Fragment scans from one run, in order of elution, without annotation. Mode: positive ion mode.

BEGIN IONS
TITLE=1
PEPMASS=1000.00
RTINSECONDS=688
86.097 100
91.054 83
84.081 37
233.165 31
113.964 19
87.004 12
77.999 8
98.984 7
72.937 6
70.065 6
92.058 5
87.100 4
90.948 4
234.168 3
53.003 3
106.992 2
56.965 2
58.065 2
END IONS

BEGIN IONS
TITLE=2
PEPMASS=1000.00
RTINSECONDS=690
86.096 100
91.054 84
233.165 32
84.081 32
113.964 16
87.004 10
77.999 6
98.984 6
72.937 5
70.065 5
92.057 4
87.100 4
90.948 3
234.168 3
53.003 3
106.992 2
165.054 2
END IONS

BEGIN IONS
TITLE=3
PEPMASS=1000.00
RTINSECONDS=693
86.096 100
91.054 85
84.081 35
233.165 35
113.964 19
87.004 13
98.984 9
77.999 7
72.937 6
70.065 6
92.058 5
165.055 5
87.100 4
53.003 4
234.168 4
90.948 4
106.992 3
58.065 3
131.974 3
137.060 2
56.965 2
108.958 2
99.948 2
END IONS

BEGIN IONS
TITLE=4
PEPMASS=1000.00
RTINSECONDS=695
86.096 100
91.054 83
84.081 44
233.165 33
113.964 27
165.055 16
87.004 15
98.984 11
72.937 10
77.999 10
70.065 9
137.060 6
90.948 6
53.003 5
92.058 4
106.992 4
87.100 4
234.168 4
56.965 4
58.065 3
57.034 3
149.023 3
108.958 3
131.974 3
109.028 3
88.076 3
81.070 2
84.960 2
99.948 2
305.080 2
END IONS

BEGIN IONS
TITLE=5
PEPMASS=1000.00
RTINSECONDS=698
86.096 100
91.054 79
84.081 53
113.964 48
165.054 46
87.004 28
233.164 26
77.999 19
98.984 18
137.059 17
72.937 17
70.065 15
90.948 13
53.003 10
56.965 8
81.070 7
57.034 6
106.992 6
109.028 6
108.958 4
149.023 4
88.075 4
131.974 4
99.948 4
72.044 4
147.044 4
78.997 3
88.004 3
58.065 3
79.054 3
166.058 3
92.057 3
87.100 3
84.960 3
56.942 3
67.054 3
END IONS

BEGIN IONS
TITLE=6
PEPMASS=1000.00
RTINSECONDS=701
165.055 100
113.964 54
86.096 51
84.081 51
137.060 43
91.054 39
87.004 29
98.984 21
72.937 19
77.999 18
70.065 18
57.034 16
109.028 16
90.948 13
81.070 12
53.003 11
147.044 9
233.165 9
106.992 9
56.965 8
166.058 7
149.023 7
108.958 6
88.004 6
79.054 6
56.943 5
131.974 5
95.049 5
88.076 5
72.044 5
78.997 4
55.055 4
53.039 4
59.049 4
109.065 4
99.948 4
END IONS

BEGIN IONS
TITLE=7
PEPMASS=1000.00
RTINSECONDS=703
165.054 100
137.059 44
113.963 36
84.081 34
87.004 20
86.096 18
109.028 16
57.034 16
98.984 16
91.054 15
72.937 13
77.999 13
81.070 12
70.065 11
147.044 10
53.002 9
90.947 9
166.057 7
79.054 6
56.965 6
95.049 5
106.992 5
109.064 4
108.958 4
149.023 4
53.039 3
88.004 3
56.942 3
67.054 3
72.044 3
131.974 3
105.033 3
88.075 3
55.054 3
233.164 3
78.997 3
END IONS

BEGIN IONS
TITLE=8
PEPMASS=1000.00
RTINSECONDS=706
165.055 100
137.060 48
113.964 28
84.081 26
57.034 19
109.028 18
87.004 15
98.984 14
81.070 13
72.937 12
77.999 10
147.044 10
86.096 9
91.054 9
70.065 9
90.948 7
166.058 6
53.003 6
79.054 6
95.049 5
109.065 5
56.965 4
106.992 4
53.039 4
149.023 4
108.958 3
105.034 3
88.004 3
137.023 3
119.049 3
56.943 3
99.948 3
78.997 2
138.063 2
131.974 2
67.054 2
END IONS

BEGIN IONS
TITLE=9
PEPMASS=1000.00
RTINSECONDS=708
165.055 100
137.060 45
113.964 28
84.081 26
87.004 17
109.028 16
57.034 16
72.937 12
147.044 12
81.070 11
98.984 11
77.999 10
70.065 8
91.054 8
166.058 7
86.096 6
53.003 6
90.948 6
79.054 6
56.965 4
95.049 4
109.065 4
106.992 3
53.039 3
105.033 3
56.943 3
137.023 3
131.974 3
67.054 3
59.049 3
149.023 3
119.049 3
88.076 2
99.948 2
108.958 2
78.997 2
END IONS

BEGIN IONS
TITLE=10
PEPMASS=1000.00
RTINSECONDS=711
165.055 100
137.060 47
113.964 35
84.081 33
87.004 21
57.034 19
109.028 18
98.984 15
72.937 14
77.999 13
81.070 12
70.065 12
147.044 11
86.096 9
53.003 9
91.054 8
90.948 8
166.058 7
79.054 6
106.992 5
56.965 5
109.065 5
95.049 5
59.049 5
149.023 4
223.086 4
195.092 4
53.039 4
108.958 4
56.943 3
131.974 3
67.054 3
105.033 3
119.049 3
57.070 3
99.948 3
END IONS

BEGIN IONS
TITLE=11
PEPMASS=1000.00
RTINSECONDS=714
165.054 100
113.963 48
137.059 46
84.081 44
87.004 28
98.984 23
77.999 20
72.937 19
57.034 18
109.028 17
70.065 17
86.096 14
81.070 13
90.947 12
53.002 12
147.044 12
91.054 9
223.086 9
195.091 8
56.965 7
79.054 7
106.992 6
166.057 6
59.049 6
149.023 6
88.004 6
108.958 5
88.075 5
95.049 5
131.974 5
78.997 4
67.054 4
99.948 4
56.942 4
53.039 4
109.064 4
END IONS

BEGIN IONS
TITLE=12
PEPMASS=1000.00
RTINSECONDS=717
165.055 100
113.964 93
84.081 69
87.004 50
137.060 46
98.984 36
72.937 32
77.999 31
223.086 24
90.948 23
70.065 23
195.092 21
86.096 19
53.003 18
109.028 17
81.070 16
57.034 15
106.992 14
56.965 14
59.049 13
91.054 13
147.044 10
79.054 9
88.004 9
88.076 9
108.958 8
78.997 8
131.974 8
72.044 8
99.948 8
84.960 8
149.023 7
166.058 7
56.943 7
57.070 6
53.039 6
END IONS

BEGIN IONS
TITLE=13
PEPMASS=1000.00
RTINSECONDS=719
113.963 100
84.081 77
87.004 59
165.054 58
98.984 44
77.999 40
72.937 36
195.091 31
223.086 30
70.065 28
86.096 27
137.059 26
90.947 25
53.002 25
56.965 16
59.049 14
106.992 13
81.070 12
149.023 12
57.034 12
91.054 11
88.004 10
109.028 10
108.958 10
131.974 10
88.075 9
57.070 9
99.948 9
78.997 8
56.942 8
72.044 7
84.959 7
55.054 7
79.054 6
58.065 6
147.044 6
END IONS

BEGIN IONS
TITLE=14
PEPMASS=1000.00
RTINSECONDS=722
113.964 100
84.081 71
87.004 52
98.984 46
77.999 38
165.054 35
70.065 32
72.937 31
90.948 29
86.096 25
223.086 24
53.003 23
195.091 23
56.965 16
106.992 14
137.059 13
108.958 12
81.070 11
59.049 11
131.974 10
91.054 10
88.076 10
149.023 10
99.948 9
88.004 9
72.044 8
78.997 8
84.960 8
55.055 7
56.942 6
57.034 6
57.070 6
115.964 6
98.060 6
58.065 5
67.054 5
END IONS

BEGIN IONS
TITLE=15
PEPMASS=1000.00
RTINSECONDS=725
113.963 100
84.081 68
87.004 52
98.984 38
77.999 38
165.054 37
72.937 33
70.065 28
90.948 26
86.096 24
53.002 20
137.059 16
56.965 16
106.992 15
223.086 13
88.075 12
195.091 11
108.958 11
91.054 10
88.004 10
149.023 9
131.974 9
59.049 9
81.070 9
84.960 9
78.997 8
99.948 8
72.044 7
56.942 7
57.034 7
130.065 6
57.070 6
115.964 6
109.028 6
55.054 5
111.968 5
END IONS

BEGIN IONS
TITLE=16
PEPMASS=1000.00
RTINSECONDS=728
113.964 100
84.081 69
87.004 52
98.984 40
70.065 36
77.999 31
86.096 30
72.937 28
90.948 27
53.003 21
165.054 20
56.965 15
106.992 13
91.054 13
108.958 11
130.065 11
131.974 10
88.076 10
88.004 10
137.059 9
149.023 9
72.044 8
81.070 8
99.948 8
59.049 7
78.997 7
84.960 7
57.070 7
98.060 6
115.964 6
55.055 5
121.064 5
56.942 5
195.091 5
53.998 5
223.086 4
END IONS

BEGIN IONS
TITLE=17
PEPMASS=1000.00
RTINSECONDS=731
113.964 100
84.081 68
87.004 51
98.984 34
77.999 34
72.937 33
70.065 27
90.948 25
86.096 24
130.065 21
53.003 21
165.054 18
91.054 17
106.992 15
56.965 15
88.076 13
131.974 11
84.960 11
108.958 10
141.065 9
78.997 9
88.004 9
72.044 9
59.049 8
99.948 8
81.070 8
137.059 8
56.942 8
149.023 8
58.065 7
55.055 7
115.964 6
57.070 6
60.045 5
121.064 5
53.039 5
END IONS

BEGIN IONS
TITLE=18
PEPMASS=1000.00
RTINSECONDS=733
113.964 100
84.081 65
87.004 49
77.999 37
98.984 36
70.065 30
130.065 30
72.937 30
90.948 29
165.054 24
86.096 24
53.003 20
91.054 18
56.965 17
141.066 15
106.992 14
88.076 12
131.974 11
137.060 11
108.958 10
149.023 9
81.070 8
72.044 8
78.997 8
84.960 8
88.004 7
121.065 7
53.039 7
59.049 7
99.948 7
55.055 6
58.065 6
56.943 6
149.059 5
69.070 5
57.070 5
END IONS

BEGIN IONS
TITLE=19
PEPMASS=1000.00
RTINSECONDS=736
113.964 100
84.081 68
87.004 52
130.065 48
98.984 42
72.937 35
77.999 32
70.065 28
141.066 27
90.948 26
86.096 22
91.054 19
53.003 19
56.965 15
165.054 14
106.992 12
149.023 11
108.958 11
88.076 11
131.974 10
53.039 10
121.065 9
72.044 9
88.004 9
149.059 8
84.960 7
78.997 7
99.948 7
81.070 7
270.123 7
57.070 6
93.070 6
59.049 6
79.054 6
55.054 6
95.085 5
END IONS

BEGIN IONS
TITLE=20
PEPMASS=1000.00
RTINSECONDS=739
113.964 100
130.065 74
84.081 67
87.004 49
141.066 46
98.984 43
77.999 36
72.937 32
70.065 31
90.948 30
86.096 26
53.003 22
91.054 22
56.965 16
106.992 14
121.065 14
165.054 13
270.123 13
53.039 13
131.974 11
108.958 11
88.004 11
88.076 10
149.023 10
81.070 10
149.059 10
78.997 9
84.960 9
99.948 9
93.070 9
79.054 8
56.943 8
95.085 8
72.044 8
55.055 8
57.070 7
END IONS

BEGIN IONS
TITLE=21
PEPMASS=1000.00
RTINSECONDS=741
113.964 100
130.065 90
84.081 64
141.066 58
87.004 56
77.999 37
72.937 33
98.984 25
70.065 24
90.948 23
86.096 20
91.054 19
270.123 16
56.965 15
106.992 14
121.065 13
53.003 13
88.076 13
149.060 11
131.974 10
53.039 9
88.004 9
84.960 9
165.054 9
108.958 8
56.942 7
93.070 7
78.997 7
58.065 6
59.049 6
99.948 6
401.197 5
131.068 5
115.964 5
132.080 5
72.044 5
END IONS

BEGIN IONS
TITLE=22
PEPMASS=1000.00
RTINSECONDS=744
130.065 100
113.964 81
141.066 72
84.081 67
87.004 44
98.984 36
72.937 29
77.999 28
70.065 27
270.123 21
86.096 20
91.054 20
90.948 19
53.003 18
121.065 14
88.076 13
56.965 12
53.039 12
165.054 12
106.992 11
88.004 10
149.023 8
108.958 8
149.059 8
131.974 8
93.070 7
401.197 7
57.070 7
81.070 7
55.055 7
72.044 7
84.960 7
131.068 7
132.080 6
99.948 6
59.049 6
END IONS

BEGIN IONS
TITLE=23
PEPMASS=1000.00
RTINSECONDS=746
130.065 100
113.964 98
84.081 71
141.066 70
87.004 50
98.984 40
72.937 36
77.999 34
90.948 28
70.065 27
53.003 19
270.123 19
86.096 19
91.054 17
56.965 16
106.992 15
131.974 12
88.076 11
108.958 11
149.023 10
121.064 10
81.070 9
53.039 9
84.960 9
78.997 9
88.004 9
72.044 8
99.948 8
165.054 8
149.059 8
131.068 7
93.070 7
55.055 7
132.080 6
58.065 6
115.964 6
END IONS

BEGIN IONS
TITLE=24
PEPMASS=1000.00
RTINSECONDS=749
113.963 100
84.081 72
130.065 56
87.004 54
141.066 37
98.984 37
77.999 33
72.937 30
70.065 28
90.948 25
86.096 19
53.002 18
56.965 15
106.992 15
88.076 13
270.123 12
88.004 11
108.958 10
91.054 10
131.974 10
84.960 10
149.023 9
165.054 8
78.997 8
72.044 8
121.064 7
58.065 7
99.948 7
81.070 7
56.942 7
115.964 6
55.054 6
57.070 6
53.039 6
59.049 5
93.070 5
END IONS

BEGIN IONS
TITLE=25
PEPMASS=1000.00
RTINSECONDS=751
113.964 100
84.081 65
87.004 54
98.984 44
77.999 36
72.937 34
130.065 30
90.948 30
70.065 28
53.003 21
86.096 20
141.066 18
56.965 16
106.992 14
88.076 12
149.023 11
108.958 11
131.974 11
78.997 10
88.004 10
99.948 8
84.960 8
91.054 8
72.044 8
165.054 8
55.055 7
56.942 6
115.964 6
58.065 6
81.070 6
57.070 5
53.998 5
270.123 5
59.049 5
53.039 5
98.060 5
END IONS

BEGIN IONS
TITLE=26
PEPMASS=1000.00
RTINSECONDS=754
113.964 100
84.081 67
87.004 51
98.984 38
77.999 35
72.937 29
70.065 27
90.948 24
53.003 18
86.096 18
56.965 16
106.992 15
88.076 11
131.974 11
130.065 10
88.004 10
108.958 10
149.023 8
84.960 8
72.044 7
91.054 7
99.948 7
78.997 6
58.065 6
115.964 6
165.054 6
55.055 6
81.070 6
56.942 5
59.049 5
141.065 5
98.060 4
74.998 4
53.998 4
57.070 4
69.070 4
END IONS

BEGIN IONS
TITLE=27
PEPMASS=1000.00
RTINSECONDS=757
113.964 100
84.081 67
87.004 52
98.984 44
77.999 35
70.065 31
72.937 30
90.948 29
86.096 22
53.003 20
56.965 15
106.992 15
88.076 14
131.974 13
108.958 12
88.004 11
149.023 10
99.948 9
72.044 9
84.960 9
91.054 8
55.055 7
78.997 7
56.943 7
165.054 7
58.065 7
115.964 6
59.049 6
57.070 6
98.060 6
81.070 5
321.075 5
121.065 5
60.045 5
53.039 5
69.070 4
END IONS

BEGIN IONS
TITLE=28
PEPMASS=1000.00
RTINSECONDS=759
113.964 100
84.081 69
87.004 58
98.984 42
77.999 40
72.937 30
70.065 27
90.948 26
53.003 19
86.096 17
56.965 16
106.992 14
321.075 11
131.974 11
108.958 11
88.076 10
99.948 9
88.004 8
84.960 8
149.023 8
72.044 8
78.997 7
56.942 7
91.054 7
115.964 6
81.070 6
57.070 5
98.060 5
55.054 5
58.065 4
59.049 4
165.054 4
53.998 4
121.065 4
111.968 4
67.054 3
END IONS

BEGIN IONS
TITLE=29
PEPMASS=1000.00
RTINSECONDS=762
113.964 100
84.081 67
87.004 54
98.984 37
77.999 35
72.937 30
70.065 27
90.948 23
53.003 20
86.096 18
56.965 17
88.076 13
321.076 13
106.992 11
108.958 10
131.974 9
84.960 8
88.004 8
149.023 7
78.997 7
72.044 7
99.948 6
91.054 6
56.942 6
81.070 6
115.964 6
165.054 5
58.065 5
59.049 5
55.055 5
74.998 4
60.045 4
57.070 4
98.060 4
63.000 4
111.968 4
END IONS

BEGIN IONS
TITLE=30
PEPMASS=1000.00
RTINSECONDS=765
113.964 100
84.081 66
87.004 54
98.984 49
77.999 39
70.065 33
72.937 29
90.948 29
53.003 23
86.096 21
56.965 14
106.992 13
321.076 12
108.958 11
131.974 10
88.004 10
88.076 10
149.023 9
99.948 9
72.044 8
78.997 8
84.960 7
63.000 7
81.070 6
58.065 6
56.942 6
91.054 6
115.964 6
55.055 5
59.049 5
57.070 5
98.060 5
97.007 5
95.085 4
53.998 4
67.054 4
END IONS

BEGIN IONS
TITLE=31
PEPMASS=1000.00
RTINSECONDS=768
113.964 100
84.081 63
87.004 51
98.984 45
77.999 38
72.937 28
70.065 26
90.948 26
53.003 19
86.096 17
56.965 15
106.992 13
88.076 12
88.004 10
131.974 10
108.958 9
72.044 8
149.023 7
63.000 7
321.075 7
99.948 7
78.997 7
58.065 7
84.960 6
91.054 6
115.964 5
56.942 5
53.998 5
59.049 5
81.070 5
55.054 4
165.054 4
60.045 4
71.029 4
57.070 4
111.968 4
END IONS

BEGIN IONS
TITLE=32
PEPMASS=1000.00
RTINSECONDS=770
113.964 100
84.081 67
98.984 51
87.004 50
77.999 40
70.065 34
72.937 32
90.948 31
86.096 22
53.003 21
56.965 16
63.000 12
106.992 12
108.958 11
88.076 10
131.974 10
149.023 10
72.044 9
88.004 9
78.997 8
84.960 8
99.948 7
81.070 7
58.065 7
57.070 6
98.060 6
56.942 6
91.054 6
115.964 5
55.055 5
53.998 5
59.049 5
97.007 4
69.070 4
71.029 4
74.998 4
END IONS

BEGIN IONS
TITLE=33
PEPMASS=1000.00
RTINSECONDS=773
113.964 100
84.081 62
87.004 50
98.984 47
77.999 36
90.948 33
72.937 28
70.065 28
53.003 21
86.096 19
56.965 17
106.992 14
63.000 13
131.974 12
88.076 12
108.958 11
84.960 9
88.004 9
149.023 9
72.044 8
78.997 8
99.948 7
58.065 7
56.942 6
115.964 6
55.055 6
81.070 5
91.054 5
53.998 5
59.049 5
57.070 5
111.968 5
98.060 4
69.070 4
97.007 4
60.045 4
END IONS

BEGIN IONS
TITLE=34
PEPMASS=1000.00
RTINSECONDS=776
113.964 100
84.081 70
87.004 57
98.984 52
77.999 40
72.937 30
70.065 27
90.948 24
53.003 20
86.096 16
106.992 15
56.965 15
63.000 12
88.004 11
131.974 10
88.076 10
108.958 10
149.023 8
84.960 8
99.948 8
72.044 7
78.997 7
55.055 6
56.942 6
115.964 6
91.054 5
58.065 5
81.070 5
57.070 5
98.060 4
59.049 4
53.998 4
111.968 4
74.998 4
69.070 4
97.007 4
END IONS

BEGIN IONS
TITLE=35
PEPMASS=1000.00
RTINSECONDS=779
113.964 100
84.081 62
98.984 47
87.004 47
77.999 36
70.065 30
90.948 30
72.937 28
53.003 20
86.096 19
56.965 15
106.992 14
63.000 13
88.076 11
131.974 11
108.958 10
88.004 9
84.960 9
78.997 9
149.023 9
72.044 8
58.065 8
99.948 7
115.964 6
56.942 6
55.055 5
91.054 5
81.070 5
53.998 5
98.060 5
57.070 5
59.049 5
125.002 4
97.007 4
60.045 4
67.054 4
END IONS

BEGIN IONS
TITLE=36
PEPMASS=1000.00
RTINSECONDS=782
113.964 100
84.081 67
87.004 53
98.984 51
77.999 35
70.065 33
72.937 33
90.948 28
86.096 22
53.003 20
56.965 17
106.992 13
63.000 13
88.076 12
108.958 12
149.023 11
88.004 11
131.974 11
84.960 10
78.997 8
72.044 8
99.948 8
58.065 8
91.054 7
55.055 6
53.998 6
115.964 6
56.943 6
98.060 6
59.049 6
57.070 5
81.070 5
67.054 5
74.998 5
211.144 4
125.002 4
END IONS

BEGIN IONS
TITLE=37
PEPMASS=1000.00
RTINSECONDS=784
113.964 100
84.081 63
87.004 51
98.984 41
77.999 38
72.937 27
90.948 25
70.065 24
53.003 16
86.096 16
56.965 16
106.992 12
88.076 11
63.000 11
131.974 10
88.004 10
108.958 9
72.044 7
78.997 7
99.948 7
305.080 6
84.960 6
149.023 6
58.065 6
59.049 6
115.964 5
60.045 5
55.055 4
56.942 4
111.968 4
81.070 4
71.029 4
98.060 4
57.070 3
74.998 3
91.054 3
END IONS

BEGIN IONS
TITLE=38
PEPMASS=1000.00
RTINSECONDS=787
113.964 100
84.081 68
98.984 53
87.004 52
77.999 37
70.065 31
72.937 29
90.948 29
305.080 23
53.003 21
86.096 20
56.965 16
63.000 14
106.992 13
131.974 13
108.958 12
149.023 11
72.044 10
88.076 10
88.004 10
84.960 9
78.997 8
99.948 8
277.086 7
115.964 6
55.055 6
58.065 6
56.943 6
57.070 6
91.054 6
81.070 6
53.998 5
98.060 5
59.049 5
111.968 5
67.054 4
END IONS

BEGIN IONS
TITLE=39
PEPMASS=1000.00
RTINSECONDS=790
113.964 100
84.081 69
305.081 54
87.004 53
98.984 52
77.999 34
70.065 31
90.948 30
72.937 29
86.096 21
53.003 20
56.965 17
277.085 16
106.992 15
63.000 14
108.958 12
131.974 11
149.023 11
88.076 11
88.004 11
306.084 9
78.997 9
99.948 9
72.044 8
84.960 8
58.065 7
57.070 7
91.054 7
115.964 6
55.055 6
59.049 5
81.070 5
56.943 5
53.998 5
98.060 5
125.002 5
END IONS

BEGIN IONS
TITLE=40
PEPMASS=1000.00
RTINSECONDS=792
305.081 100
113.964 93
84.081 66
87.004 46
98.984 45
277.086 33
77.999 31
70.065 26
72.937 25
90.948 23
53.003 19
86.096 18
306.084 16
56.965 14
106.992 12
63.000 11
88.076 11
131.974 10
345.073 10
281.080 9
149.023 9
108.958 9
88.004 8
72.044 8
99.948 7
323.091 7
78.997 7
55.055 7
84.960 7
59.049 6
115.964 5
56.943 5
278.089 5
58.065 5
287.070 5
57.070 5
END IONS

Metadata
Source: Actinokineospora sp. EG49
MS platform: Q Exactive
Method: Q Exactive
Strain: EG49
Study: Actinokineospora EG49 elicitation
Tags: Entire dataset
